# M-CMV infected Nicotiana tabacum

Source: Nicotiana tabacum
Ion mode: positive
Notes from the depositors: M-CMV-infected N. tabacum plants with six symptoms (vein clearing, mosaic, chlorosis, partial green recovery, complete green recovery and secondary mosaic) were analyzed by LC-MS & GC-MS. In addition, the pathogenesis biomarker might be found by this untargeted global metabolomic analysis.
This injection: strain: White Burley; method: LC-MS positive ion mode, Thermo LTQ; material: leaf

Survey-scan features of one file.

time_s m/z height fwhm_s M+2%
1 164.9 1.1e5 2 -
1 282.7 7.5e4 2 -
1 178.9 5.5e4 2 -
1 196.9 5.3e4 2 -
1 264.9 2.4e4 2 -
6 295.1 2.3e4 6 -
24 295.9 2.7e4 11 -
31 212.2 2.2e4 2 -
32 250.0 4.8e4 5 -
32 306.7 4.4e4 5 -
32 206.1 3.3e4 5 -
32 487.1 2.9e4 4 -
32 417.8 2.8e4 3 -
32 588.7 2.6e4 8 -
32 460.7 2.6e4 5 -
32 474.1 2.5e4 5 -
32 489.2 2.4e4 3 -
32 458.3 2.3e4 4 -
32 304.6 9.2e4 4 -
32 178.0 7.0e4 4 -
32 402.7 6.0e4 4 -
32 418.4 4.6e4 3 -
32 515.1 4.4e4 5 -
32 538.2 3.5e4 2 -
32 639.4 3.4e4 2 -
32 264.8 3.3e4 5 -
32 514.1 3.3e4 5 -
32 443.9 3.1e4 3 -
32 262.0 3.0e4 4 -
32 529.8 2.9e4 5 -
32 517.9 2.8e4 2 -
32 544.4 2.8e4 3 -
32 349.7 2.6e4 5 -
32 213.1 2.5e4 5 -
32 497.0 2.5e4 5 -
32 471.1 2.5e4 4 -
32 500.1 2.4e4 4 -
32 573.6 2.4e4 3 -
32 501.1 2.4e4 3 -
32 679.6 2.4e4 5 -
32 658.1 2.4e4 3 -
32 598.8 2.3e4 5 -
32 364.8 2.3e4 2 -
32 499.1 2.3e4 5 -
32 502.2 2.3e4 5 -
32 423.3 2.2e4 3 -
32 720.2 2.2e4 4 -
32 288.9 2.2e4 5 -
32 332.2 2.1e4 3 -
32 467.7 2.1e4 4 -
32 408.4 2.0e4 4 -
32 682.5 2.0e4 6 -
32 135.0 1.0e5 5 -
32 120.1 7.3e4 5 -
32 481.0 4.4e4 3 -
32 512.9 4.4e4 4 -
32 531.0 3.5e4 4 -
32 544.9 3.5e4 3 -
32 887.1 3.5e4 3 -
32 414.9 3.4e4 5 -
32 587.1 3.3e4 4 -
32 553.2 3.0e4 3 -
32 484.8 3.0e4 3 -
32 444.9 2.9e4 4 -
32 474.9 2.8e4 3 -
32 556.8 2.8e4 4 -
32 631.3 2.7e4 3 -
32 438.1 2.7e4 5 -
32 188.0 2.6e4 5 -
32 716.6 2.6e4 5 -
32 472.7 2.6e4 3 -
32 488.4 2.6e4 5 -
32 428.5 2.5e4 3 -
32 602.0 2.4e4 3 -
32 724.9 2.4e4 6 -
32 579.8 2.3e4 3 -
32 644.7 2.2e4 3 -
32 520.4 2.2e4 4 -
32 765.3 2.2e4 4 -
32 618.6 2.2e4 3 -
32 541.0 2.1e4 4 -
32 737.9 2.0e4 5 -
33 247.9 8.0e4 4 -
33 400.3 6.5e4 5 -
33 250.7 6.1e4 5 -
33 90.1 6.0e4 5 -
33 192.9 5.6e4 4 -
33 516.0 4.5e4 3 -
33 162.3 4.1e4 3 -
33 183.1 4.1e4 5 -
33 722.8 3.4e4 4 -
33 212.5 3.4e4 3 -
33 263.9 3.1e4 4 -
33 651.1 3.0e4 3 -
33 892.5 2.9e4 3 -
33 557.9 2.9e4 4 -
33 774.4 2.9e4 3 -
33 652.5 2.9e4 2 -
33 480.0 2.9e4 3 -
33 785.0 2.9e4 3 -
33 560.8 2.8e4 3 -
33 630.2 2.7e4 5 -
33 535.7 2.5e4 3 -
33 622.0 2.5e4 5 -
33 636.6 2.4e4 3 -
33 537.3 2.4e4 4 -
33 613.5 2.4e4 3 -
33 494.8 2.4e4 3 -
33 660.9 2.3e4 3 -
33 319.0 2.3e4 5 -
33 573.0 2.3e4 5 -
33 503.0 2.3e4 3 -
33 810.4 2.2e4 3 -
33 665.6 2.2e4 6 -
33 683.6 2.2e4 3 -
33 231.1 2.1e4 5 -
33 765.6 2.1e4 3 -
33 642.5 2.1e4 4 -
33 400.7 8.5e4 4 -
33 348.5 7.3e4 5 -
33 673.0 5.3e4 3 -
33 401.5 4.7e4 5 -
33 415.9 4.1e4 5 -
33 743.1 4.0e4 4 -
33 545.6 3.8e4 2 -
33 772.8 3.5e4 2 -
33 674.9 3.2e4 4 -
33 554.4 3.0e4 4 -
33 983.0 3.0e4 3 -
33 276.2 3.0e4 5 -
33 161.0 2.9e4 5 -
33 729.7 2.9e4 4 -
33 798.4 2.8e4 3 -
33 532.0 2.7e4 5 -
33 430.2 2.7e4 4 -
33 550.3 2.7e4 4 -
33 517.0 2.5e4 5 -
33 319.8 2.4e4 4 -
33 831.4 2.3e4 2 -
33 332.8 2.2e4 5 -
33 816.3 2.1e4 3 -
33 738.3 2.1e4 5 -
33 423.9 2.1e4 5 -
34 262.8 8.4e4 5 -
34 260.9 5.4e4 4 -
34 429.0 3.9e4 3 -
34 364.3 3.9e4 6 -
34 828.1 3.5e4 2 -
34 700.9 2.9e4 3 -
34 431.3 2.7e4 4 -
34 287.8 2.4e4 4 -
34 530.5 2.4e4 4 -
34 766.6 2.3e4 5 -
34 278.2 2.3e4 3 -
34 468.9 2.2e4 4 -
34 985.0 2.1e4 4 -
34 498.2 2.1e4 4 -
34 248.9 1.1e5 5 -
34 160.0 5.8e4 4 -
34 216.9 4.5e4 3 -
34 258.9 3.8e4 4 -
34 687.1 3.7e4 3 -
34 302.9 3.0e4 2 -
34 347.5 3.0e4 3 -
34 716.1 2.7e4 3 -
34 126.0 2.7e4 5 -
34 252.6 2.6e4 2 -
34 693.1 2.3e4 4 -
34 680.3 2.2e4 4 -
34 446.1 2.1e4 4 -
34 177.0 5.6e4 5 -
34 148.1 4.6e4 5 -
34 346.7 3.2e4 5 -
34 392.5 3.0e4 1 -
34 305.8 3.0e4 5 -
34 699.7 2.9e4 5 -
34 660.2 2.8e4 4 -
34 625.9 2.6e4 2 -
34 700.4 2.6e4 4 -
34 568.6 2.5e4 3 -
34 640.1 2.2e4 3 -
34 629.0 2.1e4 6 -
35 117.1 3.6e4 6 -
35 443.0 3.1e4 5 -
35 552.5 2.6e4 3 -
35 637.9 2.4e4 2 -
35 473.1 2.4e4 4 -
35 187.0 3.4e4 6 -
35 437.0 2.5e4 3 -
35 300.8 2.4e4 3 -
35 414.1 2.1e4 2 -
36 236.9 1.1e5 5 -
36 284.8 4.7e4 3 -
36 518.8 4.5e4 2 -
36 351.0 3.8e4 2 -
36 238.9 2.9e4 4 -
36 435.0 2.9e4 2 -
36 172.0 2.4e4 2 -
36 404.8 9.5e4 2 -
36 488.7 8.4e4 2 -
